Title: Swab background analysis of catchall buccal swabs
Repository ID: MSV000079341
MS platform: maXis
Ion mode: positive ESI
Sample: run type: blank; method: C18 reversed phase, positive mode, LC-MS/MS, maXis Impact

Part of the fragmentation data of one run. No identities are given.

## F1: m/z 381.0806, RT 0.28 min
381.0774|86 311.1644|82 284.1594|153 245.9536|86 244.1249|184 244.0615|74 212.8518|190 203.0528|1000 202.9281|229 201.9365|229 196.8797|105 187.1090|115 185.9599|107 169.9908|125 164.9359|75 132.0750|93 129.1031|178 98.0592|93

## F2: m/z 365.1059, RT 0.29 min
365.1057|1000 363.1735|21 306.0852|21 292.1098|24 244.0805|53 203.0524|194 196.8778|20 196.2179|20 196.1093|22 186.9536|40 185.9626|41 185.0384|25 179.1180|21 173.0929|36 159.0296|31 142.9457|28 126.0885|22 98.0594|36

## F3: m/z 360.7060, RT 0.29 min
312.1798|74 283.1779|390 245.1331|106 244.1288|1000 227.1026|185 212.8525|124 195.1155|102 186.1239|425 169.0984|72 147.0762|344 130.1072|63 130.0507|185 129.1020|507 127.0908|83 126.0553|158 111.0949|83 98.0602|114 84.0805|72

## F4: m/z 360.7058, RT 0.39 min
312.1808|66 311.1721|73 283.1755|288 245.1329|220 244.1290|1000 227.1037|241 195.1147|65 186.1254|543 172.1080|84 155.0822|133 153.0439|69 147.0770|395 130.1082|78 130.0494|118 129.1025|688 126.0546|123 98.0596|161 84.0810|216

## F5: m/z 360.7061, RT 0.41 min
284.1797|68 283.1766|330 245.1319|183 244.1297|1000 227.1017|107 196.1091|81 195.1141|64 187.1277|64 186.1238|519 155.0804|87 147.0764|468 130.0506|140 129.1025|591 127.0867|103 126.0558|113 98.0599|212 84.0813|83 84.0437|61

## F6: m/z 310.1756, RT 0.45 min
264.1149|96 218.0424|107 214.8746|96 214.1249|197 213.1247|1000 211.9440|99 172.0212|106 165.1114|94 144.1055|94 140.9653|94 130.0913|109 116.0712|186 111.0686|102 110.0722|102 110.0603|96 98.0572|197 97.0271|99 86.0849|94

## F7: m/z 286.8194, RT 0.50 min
283.1744|138 245.1123|275 245.0561|114 236.1227|177 235.1185|128 227.1033|123 226.9204|114 209.1514|123 186.1258|323 175.0803|131 166.0851|117 162.1051|337 145.0785|120 137.0903|112 129.1051|122 110.0709|1000 97.0788|136 95.0623|174

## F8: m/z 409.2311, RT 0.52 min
381.2320|241 380.2278|570 360.7004|181 312.6771|371 312.1791|313 283.1778|500 244.1288|1000 226.1182|237 225.1332|213 214.1249|187 195.1149|385 186.1276|560 167.1177|189 151.1217|229 136.0775|181 129.1027|607 126.0556|279 98.0610|245

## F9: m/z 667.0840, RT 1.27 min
624.0266|41 623.0319|133 622.0273|1000 559.0187|35 558.0150|25 541.0145|22 540.0051|100 512.4100|20 477.9881|44 475.9819|23 415.9846|21 393.9714|24

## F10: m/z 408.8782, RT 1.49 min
380.6945|168 352.1996|182 335.1442|236 323.2241|195 300.9180|168 254.1599|339 245.1144|188 240.0987|250 226.1215|168 213.1284|438 198.1217|201 185.0993|193 162.0993|221 155.0865|223 127.0858|654 115.0863|195 110.0720|1000 83.0609|166

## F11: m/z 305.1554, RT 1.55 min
305.1588|1000 244.9193|103 239.8892|112 239.0862|98 224.8996|103 207.9427|92 206.8854|160 200.9328|94 200.0967|85 196.9034|90 183.0587|167 181.9199|126 176.1553|87 149.0058|135 130.0867|108 116.9618|92 107.0532|129 95.0837|96

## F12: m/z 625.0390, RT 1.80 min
623.0311|377 622.0289|1000 558.0154|48 541.0082|42 540.0057|155 477.9898|62 475.9912|36 455.9888|34 415.9723|27 413.9771|33 393.9712|34 351.9589|20 331.9544|26

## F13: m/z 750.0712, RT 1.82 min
711.9031|86 652.6359|100 644.0051|91 622.0295|77 602.0195|128 587.8486|73 518.0059|84 514.6989|72 513.9504|72 480.8589|91 466.8414|73 427.5075|72 341.2327|74 194.1097|87 157.9957|74 130.0557|172 129.0529|1000 71.0805|89

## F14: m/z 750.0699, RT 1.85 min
731.6854|47 729.9370|58 711.9278|58 690.7100|50 659.1890|49 650.2559|49 644.0111|127 622.0306|78 591.8563|50 577.0861|51 478.4031|47 444.1380|53 251.1407|48 158.0782|47 130.0547|106 129.0519|1000 97.0774|64 95.8997|48

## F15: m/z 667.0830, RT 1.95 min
624.0323|65 623.0314|128 622.0260|1000 558.0186|47 540.0009|107 477.9867|31 475.9853|23 413.9720|26 393.9703|42 289.9388|20 131.9643|22

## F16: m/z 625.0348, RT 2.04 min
623.0312|370 622.0287|1000 559.0170|22 558.0151|59 541.0080|41 540.0051|144 477.9890|64 475.9930|41 455.9866|46 415.9718|22 413.9769|38 393.9703|45 331.9542|26 289.9425|20

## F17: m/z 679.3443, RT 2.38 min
679.3445|544 670.8346|150 633.3702|152 622.0305|149 528.2861|130 488.2746|129 487.7762|179 439.2506|145 384.1501|399 327.1290|131 309.1176|267 283.1763|163 245.1133|1000 199.0705|147 186.0887|129 155.0807|154 129.1033|146 101.0710|138

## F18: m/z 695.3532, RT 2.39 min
623.3505|943 605.2746|365 585.2637|383 574.3349|467 557.2706|487 556.7657|367 508.2324|572 506.2809|467 477.2765|535 409.2278|356 380.2244|561 252.1319|478 244.1289|1000 195.1128|672 167.1170|370 155.0809|822 127.0875|965 98.0602|430

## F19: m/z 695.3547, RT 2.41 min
695.3613|277 634.3163|281 624.3495|272 623.3534|602 585.2740|265 526.3021|275 506.7831|211 499.7218|240 477.2780|262 457.7590|405 380.2281|498 283.1755|308 245.1316|369 244.1287|825 195.1118|271 155.0813|1000 127.0871|755 126.0528|209

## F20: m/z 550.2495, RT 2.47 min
418.1967|212 303.1670|158 292.1773|105 277.1122|105 276.1781|146 275.1751|1000 261.0895|110 252.0488|107 231.0640|199 165.1113|142 163.0963|142 162.0907|511 157.0449|117 136.0746|157 115.9594|126 112.1271|138 112.1101|322 85.0275|107

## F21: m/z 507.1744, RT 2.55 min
293.0829|26 292.0778|70 291.0753|657 275.0683|25 274.0678|107 273.0649|1000 271.1154|70 257.0983|27 255.0548|36 181.0392|34 163.0285|100 145.0177|133

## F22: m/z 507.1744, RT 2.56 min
292.0796|75 291.0746|619 275.0707|22 274.0680|104 273.0650|1000 271.1143|42 255.0561|39 181.0389|38 163.0289|129 145.0179|136

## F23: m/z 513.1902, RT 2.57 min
385.0968|89 281.0873|32 280.0850|117 279.0817|1000 259.0756|74 259.0479|60 258.0514|81 257.0987|74 257.0503|568 256.0529|56 255.0544|53 253.0541|106 235.0441|41 213.0241|78 187.0078|85 173.0815|82 173.0193|63 151.0341|118

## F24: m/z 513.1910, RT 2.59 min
385.0972|76 280.0863|121 279.0815|1000 259.0748|88 259.0506|77 258.0520|126 257.0987|91 257.0501|727 256.0544|56 255.0554|72 253.0547|105 235.0447|60 213.0245|94 187.0083|65 173.0810|113 173.0190|48 168.9975|33 151.0345|133

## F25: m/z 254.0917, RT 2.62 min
218.1089|109 217.1072|174 181.0380|152 174.0842|144 173.0808|1000 163.0296|432 156.0721|128 155.0709|690 145.0178|471 141.0232|100 119.0027|143 113.0585|187 112.0484|90 111.0440|792 104.0344|106 102.0644|83 101.0596|333 100.9913|208

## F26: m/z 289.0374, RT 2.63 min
289.0352|153 179.0015|1000 176.9852|319 171.9821|212 163.0282|148 160.9903|688 158.9726|132 156.9961|171 150.9679|257 145.0170|198 143.0598|144 142.9541|348 141.0149|134 134.9750|749 132.9599|283 116.9639|693 114.9682|193 111.0498|141

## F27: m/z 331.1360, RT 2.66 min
331.1356|1000 259.9857|82 255.0571|75 244.0737|79 229.1536|91 202.9473|78 196.0813|70 190.0756|78 180.8783|72 174.0585|81 170.0010|74 149.0422|72 136.0401|72 124.0882|111 118.9992|70 116.9643|73 116.0194|73 107.0847|96

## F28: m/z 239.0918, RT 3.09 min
239.0890|1000 211.0274|122 173.0782|217 173.0208|104 171.0317|91 167.0295|89 155.0733|133 148.0608|92 146.0437|106 130.0346|91 114.0639|98 113.0562|107 111.0442|168 108.9811|151 102.0344|133 101.0607|92 100.9968|128 77.0404|102

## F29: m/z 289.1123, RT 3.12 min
273.0639|339 257.0474|61 255.0555|59 182.0632|53 181.0628|1000 181.0383|179 163.0283|691 159.0670|215 146.0422|87 145.0178|764 133.0508|115 126.0439|117 124.0467|174 119.0016|90 115.0405|79 106.0347|56 100.9915|248 91.0230|58

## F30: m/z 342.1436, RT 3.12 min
273.0640|60 236.0811|1000 223.0724|107 217.1072|88 214.0684|357 185.0489|43 181.0627|136 173.0816|239 163.0276|76 159.0674|44 155.0708|172 155.0469|201 146.0413|170 145.0176|78 137.0362|86 133.0520|155 124.0463|146 111.0439|117

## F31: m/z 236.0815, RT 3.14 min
217.1075|175 173.0807|528 163.0288|133 157.0173|199 156.0739|161 155.0704|1000 145.0177|150 141.0224|161 139.0075|160 127.0755|148 124.0457|192 113.0613|165 112.0477|172 111.0441|835 106.0366|158 101.0603|157 100.9910|181 83.0491|205

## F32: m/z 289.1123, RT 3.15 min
273.0645|204 236.0816|142 181.0631|572 181.0404|223 173.0867|103 163.0286|816 159.0671|105 155.0688|138 155.0463|120 146.0396|305 145.0160|1000 143.0010|99 141.0251|108 133.0512|122 126.0432|240 124.0462|297 111.0423|109 100.9892|207

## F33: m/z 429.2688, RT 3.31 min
306.7048|54 269.1139|63 239.0902|107 239.0460|54 233.1289|48 226.0408|48 226.0049|46 210.9088|50 197.2081|246 196.2067|1000 173.1101|50 173.0813|118 172.0976|47 155.0703|73 142.9834|65 114.1261|84 112.0471|52 103.0779|51

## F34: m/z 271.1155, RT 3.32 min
271.1149|1000 249.1971|117 226.0138|111 216.8963|107 215.0638|105 186.9553|128 186.9335|115 181.0706|109 171.1147|100 168.9035|117 167.0611|115 154.9738|113 144.0791|100 143.0833|115 125.0723|113 118.9175|109 117.0365|138 112.9750|171

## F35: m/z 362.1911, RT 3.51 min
362.1894|1000 360.1842|174 337.6791|132 304.1166|118 273.1308|118 252.0877|131 251.0745|151 218.0951|157 214.0359|115 193.0956|206 191.0208|134 189.0453|163 163.0281|120 145.0179|385 142.9828|160 129.0321|120 100.9897|234 89.0589|222

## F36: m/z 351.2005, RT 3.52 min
349.1761|382 331.1695|452 279.0771|312 240.0831|382 239.0873|1000 239.0276|307 230.1405|478 211.0995|303 199.1219|338 190.1083|303 185.0140|285 177.1136|456 175.0477|360 153.0565|404 133.0866|803 124.0876|386 89.0607|772 80.0570|373

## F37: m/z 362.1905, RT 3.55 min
337.1606|532 298.8829|693 289.9758|718 247.0457|887 212.0220|557 205.1066|686 204.1555|524 173.0787|798 172.0941|508 170.0981|661 143.0001|524 136.0807|879 134.0926|541 102.0705|677 96.0691|500 95.0630|629 89.0574|1000 86.0664|766

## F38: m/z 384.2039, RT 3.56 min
384.2040|1000 382.1960|42 381.6984|77 301.0579|24 287.1459|24 252.0750|26 251.0777|24 239.0905|34 233.0740|44 229.0389|26 218.1017|37 207.0526|31 196.0828|28 177.1127|25 172.0966|25 169.9983|28 168.9973|60 144.0815|24

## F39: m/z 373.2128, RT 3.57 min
347.1598|240 306.9998|139 287.1454|162 247.9261|182 240.0983|136 239.0868|156 229.9266|179 211.1419|265 187.1075|486 183.1489|1000 177.1129|192 175.0223|134 144.0768|320 142.0857|274 134.0868|143 133.0865|712 90.0627|141 89.0595|412

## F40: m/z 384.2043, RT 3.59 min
384.2025|1000 382.1917|73 381.7023|70 381.2104|70 341.2288|55 274.2590|47 251.0776|54 239.0883|119 222.8657|45 219.1181|48 199.1219|45 196.0923|44 127.0905|52 124.0893|47 120.0846|49 119.0520|46 89.0608|60 88.0439|47

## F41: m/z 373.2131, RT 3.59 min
317.3280|329 315.1819|460 231.1621|352 217.1038|343 212.1476|375 211.1428|469 187.1055|1000 183.1527|756 177.1085|826 173.0788|507 169.0989|535 152.0891|314 144.0735|319 142.0839|502 133.0857|822 120.0798|578 110.0359|324 89.0615|347

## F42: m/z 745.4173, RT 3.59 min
745.4166|1000 731.3615|18 529.3350|26 528.3383|42 525.3076|20 524.3065|38 455.6923|18 427.7292|17 425.2401|24 423.2885|23 312.1516|31 310.2102|81 211.1443|78 188.1133|19 187.1113|26 185.1628|19 183.1489|41 102.0545|17

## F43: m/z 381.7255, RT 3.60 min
313.2046|603 277.0971|522 251.0815|573 239.0921|662 233.0640|640 218.0996|537 189.0454|669 183.1576|544 174.0689|860 167.0791|868 151.1270|493 148.9887|485 133.9660|581 133.0862|1000 130.0481|559 123.1211|662 89.0622|706 84.9578|552

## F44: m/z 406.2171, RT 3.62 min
406.2163|1000 404.2071|19 403.7126|18 403.2007|17 321.1174|23 284.1352|19 277.0972|21 239.0869|16 233.0681|20 225.0635|20 215.0902|18 205.0957|16 177.1128|25 175.0566|15 145.0282|17 133.0874|34 129.1058|17 89.0601|23

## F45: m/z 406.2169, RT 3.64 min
406.2156|1000 404.7112|37 404.2107|30 403.7091|31 381.6881|31 321.9810|31 277.0979|43 251.0803|38 239.0882|46 229.0971|30 168.0005|31 163.0257|42 149.0761|31 147.0271|35 144.0815|31 133.0905|53 115.0896|31 111.0469|32

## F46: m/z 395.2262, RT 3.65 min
393.2108|260 375.1916|312 371.0429|420 311.1605|275 288.1439|268 283.1743|242 239.0881|297 236.0829|245 201.0371|242 192.0514|238 177.1101|509 155.0679|375 144.0748|327 133.0875|1000 131.0693|282 111.0476|253 102.0630|312 89.0582|583

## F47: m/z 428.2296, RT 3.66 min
428.2289|1000 426.2257|15 425.7231|26 425.3354|15 425.2263|17 391.1969|16 318.0473|15 239.0895|45 233.0661|26 213.1093|17 212.0902|14 207.0557|17 197.0819|14 193.0952|19 185.0119|20 177.1125|20 133.0864|38 120.0215|21

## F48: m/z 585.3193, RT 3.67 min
583.3234|146 558.0132|159 538.2973|128 442.2515|314 441.2498|1000 438.2307|213 366.7083|148 341.1814|125 324.1687|113 318.6804|203 318.1791|367 294.1826|311 270.1563|359 268.1644|155 266.1832|176 226.1189|157 207.1305|155 116.0702|219

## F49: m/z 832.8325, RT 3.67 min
829.5179|48 799.3193|47 699.2408|62 584.2132|48 541.2173|58 455.1809|88 442.1604|94 409.1740|53 360.1023|54 340.1453|52 312.1525|55 245.0782|59 230.1568|129 229.1553|1000 199.0696|50 187.1076|58 155.0778|45 133.0871|97

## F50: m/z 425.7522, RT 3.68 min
419.2186|316 403.7026|300 403.2080|350 375.2010|427 321.1205|359 284.1401|421 277.0985|328 239.0889|764 218.1002|368 213.1092|443 213.0298|309 207.0534|446 196.0834|399 189.0451|328 188.1030|375 177.1142|337 133.0872|659 89.0587|1000

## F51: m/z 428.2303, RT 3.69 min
428.2295|1000 425.7270|69 425.2224|33 423.4881|30 255.0564|45 239.0866|104 236.0891|33 229.0748|30 219.1360|35 218.1037|32 213.1111|66 212.0873|44 193.1012|47 177.1118|51 172.0980|39 150.0804|30 149.0708|82 133.0862|110

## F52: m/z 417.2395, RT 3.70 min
415.2479|246 318.0537|278 287.1425|256 272.1474|259 227.0105|252 217.1064|386 199.1318|240 177.1114|358 173.0783|358 155.0728|646 144.0811|415 133.0854|1000 120.0803|252 111.0428|668 102.0692|489 100.0778|240 90.0761|236 83.0482|460

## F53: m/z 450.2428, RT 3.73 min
450.2429|1000 448.2360|25 447.7410|25 447.2311|18 435.2456|18 259.0792|20 239.0907|39 233.0707|27 217.1071|40 189.0436|23 177.1113|30 173.0780|20 166.0861|22 152.0573|18 144.0789|28 142.0383|19 133.0866|32 89.0598|29

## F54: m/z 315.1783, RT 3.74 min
315.1777|1000 274.1329|35 273.1308|185 273.0421|22 229.0739|20 207.0547|9 203.0576|13 190.0124|11 182.9940|9 166.9995|10 160.9873|12 155.0743|13 152.0597|9 146.9909|10 144.0863|9 138.9895|14 130.0903|11 125.0746|10

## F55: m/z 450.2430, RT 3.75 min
450.2433|1000 448.2237|201 447.2178|163 405.1809|67 350.0106|65 239.0878|334 234.1449|706 229.8590|63 221.1386|81 217.1066|250 155.0735|66 133.0866|135 130.0889|70 124.0804|123 102.0677|137 89.0621|216 87.0468|73 80.0544|73

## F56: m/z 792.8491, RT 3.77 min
700.2491|59 699.2457|163 584.2186|79 560.2338|41 559.2344|84 460.1652|73 456.1792|38 455.1762|181 409.1705|62 373.1346|43 360.1022|114 342.0935|43 340.1513|60 312.1549|41 245.0770|121 230.1576|174 229.1550|1000 216.0978|84

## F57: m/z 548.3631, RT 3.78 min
472.7318|72 309.9727|69 286.1331|207 285.1305|1000 273.0736|72 257.0980|77 236.0820|467 217.1099|81 214.0703|156 173.0822|94 172.0973|103 157.0449|73 148.1139|73 147.1000|157 132.9917|78 111.0434|82 103.0747|479 89.0606|88

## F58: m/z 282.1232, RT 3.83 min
273.0641|181 255.0534|190 231.0536|144 217.1084|138 213.0430|125 201.1132|191 173.0814|246 167.0007|133 163.0276|278 157.0862|135 155.0703|426 145.0179|293 141.0229|112 129.0910|381 111.0443|1000 101.0602|515 100.9913|137 83.0491|127

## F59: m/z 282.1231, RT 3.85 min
249.0651|64 231.0550|57 217.1065|88 213.0429|89 201.1133|112 173.0813|164 163.0274|120 157.0870|92 155.0704|389 145.0174|149 129.0908|339 112.0468|93 111.0811|55 111.0438|1000 102.0630|61 101.0600|436 100.9916|93 83.0495|68

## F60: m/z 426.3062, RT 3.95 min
389.1790|144 355.1925|34 301.1271|47 291.0731|33 283.1156|358 261.1336|156 257.1000|1000 239.0918|53 218.1109|62 217.1062|176 195.0629|41 175.0860|39 174.0857|181 173.0804|858 159.0470|33 158.0715|32 155.0698|387 111.0429|161
